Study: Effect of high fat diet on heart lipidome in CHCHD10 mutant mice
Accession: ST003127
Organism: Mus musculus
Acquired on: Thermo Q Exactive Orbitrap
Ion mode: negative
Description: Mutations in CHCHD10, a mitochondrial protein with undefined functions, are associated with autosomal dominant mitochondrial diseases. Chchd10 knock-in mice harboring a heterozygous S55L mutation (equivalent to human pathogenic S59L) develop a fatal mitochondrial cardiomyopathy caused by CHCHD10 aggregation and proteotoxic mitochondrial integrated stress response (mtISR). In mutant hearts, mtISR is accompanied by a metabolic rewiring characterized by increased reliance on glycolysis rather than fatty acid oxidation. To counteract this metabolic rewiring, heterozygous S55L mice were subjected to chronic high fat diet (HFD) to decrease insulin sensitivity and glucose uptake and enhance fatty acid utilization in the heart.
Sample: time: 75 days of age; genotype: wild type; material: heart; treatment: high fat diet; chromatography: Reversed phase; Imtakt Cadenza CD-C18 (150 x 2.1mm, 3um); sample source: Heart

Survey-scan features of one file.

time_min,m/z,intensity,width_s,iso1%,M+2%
17.61,899.565,1.7e6,9,50,14
17.63,1462.028,2.8e6,8,86,42
17.65,814.501,4.2e6,14,47,14
17.67,597.485,1.5e6,11,37,-
17.68,746.513,2.9e8,11,49,13
17.68,1494.033,1.0e7,9,96,47
17.68,776.522,4.8e6,10,53,-
17.68,580.495,3.4e6,9,46,8
17.68,809.510,1.2e6,13,-,-
17.70,836.545,2.1e7,14,52,15
17.70,1488.043,3.7e6,8,101,49
17.70,1512.040,6.8e5,14,-,-
17.72,740.524,5.4e7,11,45,12
17.72,808.511,8.1e5,14,-,-
17.74,1520.048,4.9e6,8,90,47
17.74,1233.783,1.0e6,11,78,32
17.76,812.545,9.7e6,11,50,13
17.76,1514.055,1.3e6,10,106,44
17.76,918.587,6.8e5,10,49,-
17.78,772.529,1.2e8,10,51,14
17.78,1546.063,1.6e6,8,107,58
17.80,840.516,2.3e6,9,50,15
17.80,952.591,8.1e5,9,61,19
17.82,812.582,6.7e6,9,51,16
17.84,786.565,5.8e6,8,44,12
17.86,816.577,8.0e6,9,48,-
17.86,838.597,7.9e6,9,57,14
17.86,761.534,2.7e6,10,42,10
17.86,842.592,6.9e5,10,50,15
17.88,1580.106,8.9e5,10,108,-
17.91,854.592,1.5e7,11,52,16
17.93,878.592,3.3e8,11,55,17
17.93,913.581,1.3e7,11,53,18
17.93,946.579,4.3e6,16,57,21
17.93,818.570,2.6e6,9,41,17
17.93,895.581,2.6e6,15,48,-
17.93,868.564,2.3e6,14,59,48
17.93,799.549,1.2e6,13,44,-
17.93,219.651,8.7e5,11,-,-
17.93,1598.116,7.3e5,11,90,-
17.93,904.608,6.3e5,13,60,-
17.97,764.524,2.3e7,13,47,-
17.97,878.521,1.3e6,13,63,26
17.99,887.565,1.6e7,13,55,17
17.99,922.581,2.1e6,14,59,20
17.99,1582.117,1.1e6,15,90,49
17.99,798.544,7.1e5,10,-,-
18.05,775.548,4.6e6,11,27,16
18.05,1543.145,1.1e6,9,86,42
18.05,673.481,9.7e5,14,39,-
18.07,709.552,2.8e7,10,41,10
18.07,790.539,2.4e7,10,49,14
18.07,708.546,1.9e6,9,-,-
18.07,858.527,6.4e5,7,47,-
18.12,766.536,5.3e6,18,43,-
18.12,836.582,4.5e6,9,47,-
18.12,788.581,2.6e6,9,49,-
18.12,1556.106,1.4e6,8,97,60
18.14,790.501,2.2e6,8,48,16
18.16,722.514,1.1e8,9,44,11
18.16,752.523,6.1e6,9,44,12
18.16,1446.033,1.8e6,7,102,42
18.16,814.597,1.2e6,9,40,-
18.18,1456.075,2.0e6,7,90,41
18.18,1472.048,1.7e6,7,87,47
18.18,760.529,1.5e6,11,-,-
18.18,894.586,6.6e5,7,-,-
18.20,778.561,8.1e7,9,46,12
18.20,838.560,2.1e7,10,51,15
18.20,846.547,1.7e6,9,37,16
18.20,816.518,1.1e6,9,46,-
18.20,1512.121,9.0e5,8,103,45
18.22,748.529,7.5e7,11,48,13
18.22,1482.090,3.0e6,8,82,40
18.22,795.550,1.2e6,13,-,-
18.22,718.539,9.7e5,11,48,-
18.22,1498.065,7.6e5,8,81,55
18.24,928.593,7.1e5,10,47,-
18.26,592.529,5.4e6,8,40,5
18.26,1508.106,2.4e6,8,85,43
18.26,872.562,2.2e6,9,53,19
18.26,1538.134,2.2e6,8,102,52
18.28,565.510,2.7e6,10,31,26
18.28,1279.068,1.9e6,8,80,41
18.28,643.526,1.5e6,11,41,-
18.28,821.566,1.4e6,9,50,-
18.28,794.546,1.3e6,8,-,-
18.28,1253.053,9.3e5,9,89,41
18.28,796.550,7.4e5,15,39,-
18.30,804.576,2.3e8,10,47,14
18.30,775.598,6.0e7,9,47,12
18.30,774.545,8.5e6,10,-,-
18.30,863.565,6.3e6,10,49,19
18.30,1564.153,4.6e6,7,91,51
18.30,1535.180,2.7e6,7,79,41
18.30,744.554,2.4e6,8,54,-
18.30,715.572,1.5e6,8,50,13
18.30,843.587,8.1e5,8,40,-
18.30,1532.105,6.8e5,8,93,93
18.30,1221.784,6.5e5,9,64,-
18.32,575.539,6.9e7,9,37,7
18.32,529.532,2.1e6,10,37,-
18.32,1558.120,1.8e6,8,77,56
18.32,1588.151,1.2e6,8,120,102
18.33,574.532,4.6e6,10,-,-
18.33,701.513,8.9e5,13,47,-
18.35,794.573,3.7e6,9,55,17
18.35,1585.193,3.1e6,8,87,50
18.35,923.583,2.4e6,10,32,-
18.35,855.245,6.6e5,6,-,-
18.37,854.592,5.2e8,10,53,15
18.37,844.563,3.3e6,10,52,40
18.37,213.651,1.2e6,10,-,-
18.39,871.581,2.4e6,11,35,-
18.41,922.580,3.6e6,13,-,-
18.41,854.661,1.8e6,10,48,-
18.45,880.607,3.5e7,10,57,16
18.45,1321.079,2.5e6,6,75,39
18.45,728.524,2.1e6,10,43,5
18.45,1521.142,7.6e5,8,96,43
18.47,766.540,5.4e6,11,46,-
18.47,889.581,4.4e6,9,54,20
18.47,1550.115,2.3e6,8,111,39
18.47,885.550,6.4e5,9,39,-
18.49,816.555,2.1e6,10,44,-
18.51,698.513,1.0e7,11,45,11
18.51,801.613,8.7e6,11,52,14
18.51,760.529,5.3e6,11,53,17
18.51,1490.059,1.1e6,8,83,42
18.51,1542.088,9.3e5,7,75,50
18.51,791.128,8.6e5,7,229,-
18.53,790.540,6.2e8,10,51,15
18.53,1582.085,2.3e7,7,101,57
18.53,750.544,7.5e6,11,44,14
18.53,1547.151,1.1e6,8,84,-
18.53,853.535,8.4e5,8,-,-
18.54,858.526,4.5e6,9,56,16
18.54,789.970,6.5e5,11,-,-
18.56,1581.091,6.3e5,5,-,-
18.58,788.546,2.1e7,10,48,-
18.58,1576.132,1.7e7,7,100,53
18.58,724.529,6.3e6,11,49,-
18.58,776.556,3.4e6,21,40,-
18.62,862.595,2.3e6,11,61,-
18.62,1574.137,6.8e5,13,119,-
18.64,838.596,1.9e6,11,44,-
18.66,830.593,6.1e8,13,51,14
18.66,770.570,5.6e6,13,48,19
18.66,207.651,1.5e6,11,-,-
18.66,207.901,7.3e5,10,-,-
18.66,829.975,6.7e5,11,51,-
18.68,775.550,5.7e6,18,-,-
18.68,820.564,4.5e6,11,44,37
18.68,847.581,2.7e6,16,64,-
18.68,831.661,1.3e6,9,-,-
18.68,1590.167,7.0e5,13,72,-
18.70,898.580,5.2e6,16,54,17
18.70,727.529,8.9e5,8,-,-
18.72,892.611,6.7e5,11,71,-
18.74,1534.121,1.5e6,7,113,56
18.75,874.581,7.0e5,11,41,-
18.75,814.559,6.9e5,16,58,-
18.77,748.529,2.9e7,10,48,-
18.77,726.544,9.5e5,9,-,-
18.77,700.529,6.8e5,9,43,-
18.79,690.508,1.3e6,8,33,-
18.81,774.545,6.8e6,9,-,-
18.81,1261.816,1.5e6,7,79,30
18.81,1502.118,7.3e5,7,93,59
18.83,716.524,1.8e7,10,43,11
18.83,1552.132,5.2e6,9,99,52
18.83,906.624,2.5e6,8,53,17
18.85,801.566,1.6e6,9,49,18
18.85,1251.795,1.1e6,9,68,29
18.85,1516.076,8.0e5,7,82,53
18.87,840.611,1.8e6,14,69,18
18.87,1558.083,1.3e6,15,101,-
18.87,1484.069,1.2e6,9,103,41
18.87,829.534,9.0e5,16,-,-
18.91,1534.085,3.3e7,9,98,48
18.91,834.527,5.5e6,16,51,16
18.91,864.612,1.8e6,11,50,29
18.91,1556.063,6.9e5,13,115,-
18.93,766.540,6.6e8,11,48,13
18.93,880.607,3.2e7,10,54,17
18.93,1235.799,3.5e6,11,71,31
18.93,736.530,1.8e6,11,-,-
18.93,767.485,1.2e6,13,-,-
18.95,1560.098,3.2e6,10,93,43
18.98,792.554,3.2e7,10,51,14
18.98,777.610,1.2e6,14,-,-
18.98,737.535,8.3e5,10,-,-
19.00,856.607,7.6e7,9,52,15
19.00,1578.147,5.5e6,8,89,48
19.00,762.571,2.1e6,9,46,-
19.00,924.595,1.4e6,10,48,-
19.02,846.578,6.5e5,9,-,-
19.06,788.581,7.9e6,9,43,-
19.06,818.593,5.6e6,10,48,15
19.08,789.614,3.2e6,9,54,15
